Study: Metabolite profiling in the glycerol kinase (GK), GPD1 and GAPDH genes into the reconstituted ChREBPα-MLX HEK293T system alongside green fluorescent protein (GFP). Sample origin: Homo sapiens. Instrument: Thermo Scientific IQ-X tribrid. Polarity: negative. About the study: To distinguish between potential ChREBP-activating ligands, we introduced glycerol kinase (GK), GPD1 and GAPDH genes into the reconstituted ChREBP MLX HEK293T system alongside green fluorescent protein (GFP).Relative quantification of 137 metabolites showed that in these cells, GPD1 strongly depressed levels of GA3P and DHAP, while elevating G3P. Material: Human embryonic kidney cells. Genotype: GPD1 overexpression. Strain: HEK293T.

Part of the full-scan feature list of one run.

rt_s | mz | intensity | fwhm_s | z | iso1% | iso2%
237 | 293.099 | 6.1e4 | 6 | - | - | -
237 | 420.198 | 5.7e4 | 12 | 1 | 21 | -
237 | 315.081 | 4.3e4 | 6 | - | - | -
237 | 168.028 | 3.6e4 | 6 | - | - | -
237 | 270.812 | 3.1e4 | 81 | - | - | -
237 | 327.167 | 1.8e4 | 10 | - | - | -
239 | 326.124 | 1.7e5 | 11 | 1 | 18 | 3
239 | 206.082 | 3.1e4 | 9 | - | - | -
239 | 132.996 | 2.3e4 | 11 | - | - | -
239 | 257.066 | 2.1e4 | 12 | - | - | -
239 | 151.007 | 1.9e4 | 9 | - | - | -
239 | 282.134 | 1.9e4 | 9 | - | - | -
239 | 122.967 | 1.6e4 | 9 | - | - | -
239 | 239.140 | 1.5e4 | 33 | - | - | -
241 | 155.010 | 1.2e5 | 9 | 1 | 6 | -
241 | 175.061 | 1.2e5 | 14 | 1 | 9 | -
241 | 229.083 | 9.8e4 | 9 | 1 | 9 | -
241 | 111.020 | 9.6e4 | 11 | - | - | -
242 | 266.103 | 3.1e4 | 11 | 1 | 24 | -
242 | 116.017 | 3.1e4 | 12 | - | - | -
242 | 318.130 | 1.6e4 | 11 | - | - | -
242 | 251.059 | 1.5e4 | 9 | - | - | -
244 | 292.140 | 9.0e4 | 9 | 1 | 13 | -
244 | 172.098 | 3.4e4 | 9 | - | - | -
244 | 309.112 | 2.9e4 | 9 | 1 | 14 | -
244 | 145.014 | 2.0e4 | 8 | - | - | -
244 | 117.037 | 2.0e4 | 15 | - | - | -
244 | 283.264 | 1.9e4 | 34 | - | - | -
244 | 194.906 | 1.6e4 | 8 | - | - | -
244 | 215.103 | 1.4e4 | 28 | - | - | -
245 | 185.082 | 4.5e4 | 9 | - | - | -
245 | 124.994 | 2.2e4 | 8 | - | - | -
247 | 275.047 | 5.8e4 | 8 | - | - | -
247 | 116.959 | 4.0e4 | 30 | - | - | -
247 | 172.991 | 2.2e4 | 6 | - | - | -
247 | 157.123 | 1.7e4 | 78 | - | - | -
248 | 259.073 | 7.7e4 | 10 | - | - | -
248 | 102.020 | 5.1e4 | 18 | - | - | -
248 | 147.066 | 2.7e4 | 15 | - | - | -
248 | 174.077 | 2.4e4 | 9 | - | - | -
248 | 170.997 | 2.3e4 | 17 | - | - | -
248 | 79.957 | 2.2e4 | 8 | - | - | -
248 | 243.062 | 2.2e4 | 13 | - | - | -
248 | 295.807 | 1.8e4 | 65 | - | - | -
248 | 212.075 | 1.4e4 | 28 | - | - | -
250 | 481.161 | 5.6e4 | 9 | - | - | -
250 | 448.179 | 3.2e4 | 12 | - | - | -
250 | 251.078 | 2.8e4 | 12 | - | - | -
251 | 497.172 | 2.0e5 | 13 | 1 | 21 | 7
251 | 103.999 | 1.8e4 | 18 | - | - | -
251 | 164.058 | 1.6e4 | 16 | - | - | -
251 | 564.223 | 1.6e4 | 11 | - | - | -
253 | 186.046 | 1.7e5 | 6 | - | - | -
253 | 190.010 | 3.8e4 | 15 | - | - | -
253 | 372.105 | 2.8e4 | 9 | - | - | -
253 | 648.196 | 1.8e4 | 9 | - | - | -
254 | 112.986 | 2.4e5 | 30 | 1 | 3 | -
254 | 513.146 | 1.7e5 | 12 | 1 | 16 | 16
254 | 227.960 | 1.3e5 | 13 | - | - | -
254 | 404.090 | 1.1e5 | 13 | 1 | 18 | 13
254 | 84.045 | 1.1e5 | 6 | - | - | -
254 | 265.148 | 1.1e5 | 15 | 1 | 11 | -
254 | 136.007 | 7.1e4 | 9 | - | - | -
254 | 128.419 | 6.1e4 | 7 | - | - | -
254 | 89.021 | 6.0e4 | 18 | - | - | -
254 | 127.652 | 5.6e4 | 7 | - | - | -
254 | 339.123 | 4.7e4 | 12 | - | - | -
254 | 96.977 | 3.7e4 | 21 | - | - | -
254 | 530.239 | 3.3e4 | 13 | - | - | -
254 | 85.029 | 3.1e4 | 15 | - | - | -
254 | 483.177 | 2.5e4 | 10 | - | - | -
254 | 374.120 | 2.4e4 | 7 | - | - | -
254 | 114.902 | 2.3e4 | 22 | - | - | -
254 | 355.127 | 2.3e4 | 13 | - | - | -
254 | 79.958 | 2.2e4 | 7 | - | - | -
254 | 773.226 | 2.1e4 | 9 | - | - | -
254 | 317.045 | 2.0e4 | 6 | - | - | -
254 | 568.229 | 2.0e4 | 15 | - | - | -
254 | 110.025 | 2.0e4 | 9 | - | - | -
254 | 100.934 | 2.0e4 | 10 | - | - | -
254 | 245.078 | 1.8e4 | 12 | - | - | -
254 | 122.976 | 1.7e4 | 28 | - | - | -
254 | 188.093 | 1.6e4 | 19 | - | - | -
254 | 209.950 | 1.4e4 | 10 | - | - | -
256 | 226.083 | 2.4e5 | 7 | - | - | -
256 | 388.116 | 2.0e5 | 10 | 1 | 14 | -
256 | 91.040 | 1.2e5 | 7 | - | - | -
256 | 464.182 | 1.0e5 | 9 | 1 | 20 | -
256 | 88.040 | 7.5e4 | 16 | - | - | -
256 | 95.980 | 6.6e4 | 19 | 1 | 13 | -
256 | 247.093 | 5.8e4 | 6 | - | - | -
256 | 85.004 | 5.4e4 | 16 | - | - | -
256 | 328.045 | 5.1e4 | 7 | - | - | -
256 | 96.009 | 4.9e4 | 13 | - | - | -
256 | 119.035 | 4.9e4 | 4 | - | - | -
256 | 80.965 | 4.7e4 | 16 | - | - | -
256 | 446.058 | 3.9e4 | 6 | - | - | -
256 | 255.233 | 3.6e4 | 109 | 1 | 20 | -
256 | 224.093 | 3.4e4 | 9 | - | - | -
256 | 98.967 | 3.3e4 | 16 | - | - | -
